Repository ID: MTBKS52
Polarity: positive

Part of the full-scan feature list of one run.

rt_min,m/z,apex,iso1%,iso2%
14.95,602.574,9.9e0,-,-
14.95,484.496,8.1e0,-,-
14.95,128.957,6.1e0,-,-
14.96,102.133,1.8e1,-,-
14.96,224.991,1.2e1,-,-
14.96,112.122,7.1e0,-,-
14.98,244.891,2.1e1,-,-
14.98,524.525,1.9e1,-,-
14.98,552.559,1.7e1,-,-
14.98,507.285,1.4e1,-,-
14.98,553.562,1.1e1,-,-
14.98,153.135,5.1e0,-,-
14.98,550.528,2.2e1,-,-
14.98,508.490,1.8e1,-,-
14.98,543.202,8.1e0,-,-
14.99,144.986,3.5e1,-,-
14.99,117.966,2.0e1,-,-
14.99,453.799,1.8e1,-,-
14.99,548.534,1.7e1,-,-
14.99,102.507,1.4e1,-,-
14.99,596.626,1.4e1,-,-
14.99,246.891,1.3e1,-,-
14.99,650.638,1.2e1,-,-
14.99,172.985,7.1e0,-,-
15.00,117.962,2.1e1,-,-
15.00,158.967,1.7e1,-,-
15.00,258.909,1.4e1,-,-
15.00,492.453,1.3e1,-,-
15.00,467.271,1.1e1,-,-
15.01,614.553,1.4e1,-,-
15.01,563.537,1.0e1,-,-
15.01,533.488,9.4e0,-,-
15.02,928.264,1.1e1,-,-
15.02,539.533,9.1e0,-,-
15.04,286.913,2.4e1,-,-
15.04,590.564,2.0e1,-,-
15.04,541.212,1.6e1,-,-
15.04,470.469,1.4e1,-,-
15.04,182.194,1.2e1,-,-
15.04,183.959,1.1e1,-,-
15.04,109.519,8.2e0,-,-
15.04,163.992,6.1e0,-,-
15.04,550.543,2.2e1,-,-
15.04,114.018,2.0e1,-,-
15.04,618.603,1.9e1,-,-
15.04,548.512,1.5e1,-,-
15.04,540.577,1.1e1,-,-
15.04,207.018,1.1e1,-,-
15.04,111.280,7.7e0,-,-
15.06,636.655,1.8e1,-,-
15.06,188.985,8.1e0,-,-
15.06,619.590,7.3e0,-,-
15.06,291.894,7.1e0,-,-
15.07,124.963,1.5e1,-,-
15.07,285.909,1.1e1,-,-
15.07,558.511,9.2e0,-,-
15.07,454.458,7.1e0,-,-
15.08,566.558,1.7e1,-,-
15.08,112.090,1.0e1,-,-
15.08,519.476,8.3e0,-,-
15.08,561.532,8.1e0,-,-
15.08,111.777,6.0e0,-,-
15.09,110.018,2.8e1,-,-
15.09,100.965,2.2e1,-,-
15.09,606.599,2.0e1,60,-
15.09,154.978,1.6e1,-,-
15.09,592.577,1.6e1,-,-
15.09,274.895,1.1e1,-,-
15.09,271.249,1.0e1,-,-
15.09,547.495,7.1e0,-,-
15.09,101.512,3.6e1,-,-
15.09,117.964,2.5e1,-,-
15.09,522.506,2.4e1,-,-
15.09,511.513,9.0e0,-,-
15.10,146.982,2.0e1,-,-
15.11,522.517,2.5e1,-,-
15.11,131.535,1.1e1,-,-
15.12,453.783,3.1e1,-,-
15.12,256.917,2.4e1,-,-
15.12,137.968,1.6e1,-,-
15.12,637.317,1.5e1,-,-
15.12,341.904,8.1e0,-,-
15.13,551.516,1.1e1,-,-
15.13,295.908,9.1e0,-,-
15.14,103.961,2.0e1,-,-
15.14,113.516,1.3e1,-,-
15.14,111.278,1.1e1,-,-
15.15,111.284,1.0e1,-,-
15.15,111.739,8.0e0,-,-
15.15,608.612,2.1e1,-,-
15.15,285.915,1.8e1,-,-
15.15,172.995,8.1e0,-,-
15.16,562.541,3.0e1,-,-
15.16,560.531,1.9e1,-,-
15.16,167.988,1.7e1,-,-
15.16,553.552,1.7e1,-,-
15.16,304.905,1.2e1,-,-
15.16,508.270,7.1e0,-,-
15.16,128.949,6.1e0,-,-
15.17,313.280,2.5e1,-,-
15.17,241.894,2.2e1,-,-
15.17,224.998,1.2e1,-,-
15.17,704.711,8.6e0,-,-
15.17,460.769,6.1e0,-,-
15.18,604.592,1.6e1,-,-
15.18,637.645,9.3e0,-,-
15.18,491.474,4.1e0,-,-
15.19,246.885,1.3e1,-,-
15.19,635.643,1.3e1,-,-
15.19,124.968,1.2e1,-,-
15.19,466.444,1.0e1,-,-
15.19,101.966,1.0e1,-,-
15.19,543.219,7.1e0,-,-
15.20,590.570,2.3e1,-,-
15.20,490.448,1.0e1,-,-
15.20,587.534,8.1e0,-,-
15.20,454.810,8.1e0,-,-
15.20,102.092,6.1e0,-,-
15.20,146.980,2.9e1,-,-
15.20,676.669,1.5e1,-,-
15.20,113.518,1.5e1,-,-
15.20,601.547,1.4e1,-,-
15.20,111.805,6.1e0,-,-
15.21,564.555,2.6e1,-,-
15.21,526.546,2.5e1,-,-
15.21,507.271,2.2e1,-,-
15.21,494.475,1.7e1,-,-
15.21,618.607,1.7e1,-,-
15.21,313.910,1.5e1,-,-
15.22,138.981,3.0e1,-,-
15.22,114.019,2.9e1,-,-
15.22,648.658,2.1e1,-,-
15.22,551.525,1.3e1,-,-
15.22,354.938,8.1e0,-,-
15.23,550.529,3.2e1,-,-
15.23,646.637,1.8e1,-,-
15.23,158.970,1.7e1,-,-
15.23,588.559,1.6e1,-,-
15.23,113.966,1.6e1,-,-
15.23,518.464,1.3e1,-,-
15.23,126.964,8.1e0,-,-
15.23,178.991,6.1e0,-,-
15.24,103.960,1.5e1,-,-
15.24,523.505,1.4e1,-,-
15.24,471.334,1.2e1,-,-
15.24,102.510,1.1e1,-,-
15.24,544.491,1.0e1,-,-
15.25,534.499,2.1e1,-,-
15.25,643.604,9.2e0,-,-
15.25,597.633,9.1e0,-,-
15.26,101.011,3.6e1,-,-
15.26,100.958,2.2e1,-,-
15.26,576.552,2.1e1,-,-
15.26,644.631,1.6e1,-,-
15.26,607.611,1.4e1,-,-
15.26,185.994,1.4e1,-,-
15.26,182.194,1.0e1,-,-
15.27,103.964,1.3e1,-,-
15.27,183.967,1.2e1,-,-
15.27,702.694,8.9e0,-,-
15.27,700.660,5.1e0,-,-
15.28,600.552,1.4e1,-,-
15.28,521.495,1.0e1,-,-
15.28,495.478,9.1e0,-,-
15.28,297.078,9.0e0,-,-
15.28,109.521,8.1e0,-,-
15.29,580.587,3.0e1,-,-
15.29,575.101,2.1e1,-,-
15.29,112.087,1.2e1,-,-
15.29,172.991,1.0e1,-,-
15.30,355.080,3.7e1,-,-
15.30,521.143,3.4e1,38,-
15.30,590.578,2.9e1,-,-
15.30,585.191,1.9e1,-,-
15.31,538.167,2.8e1,-,-
15.31,522.503,2.5e1,-,-
15.31,313.277,2.3e1,-,-
15.31,578.573,2.2e1,-,-
15.31,634.636,3.0e1,-,-
15.31,503.118,2.0e1,-,-
15.31,102.128,1.9e1,-,-
15.31,656.626,1.6e1,-,-
15.31,664.674,1.6e1,-,-
15.31,539.526,1.3e1,-,-
15.31,598.639,8.5e0,-,-
15.32,564.546,2.8e1,-,-
15.32,514.550,7.4e0,-,-
15.32,689.664,7.1e0,-,-
15.33,552.557,2.6e1,-,-
15.33,494.815,2.0e1,-,-
15.33,124.964,1.2e1,-,-
15.33,639.670,9.1e0,-,-
15.34,453.793,2.8e1,-,-
15.34,156.994,1.6e1,-,-
15.34,523.497,1.4e1,-,-
15.34,102.511,1.3e1,-,-
15.35,606.597,2.6e1,-,-
15.35,632.621,2.1e1,-,-
15.35,608.627,2.0e1,-,-
15.35,103.959,1.9e1,-,-
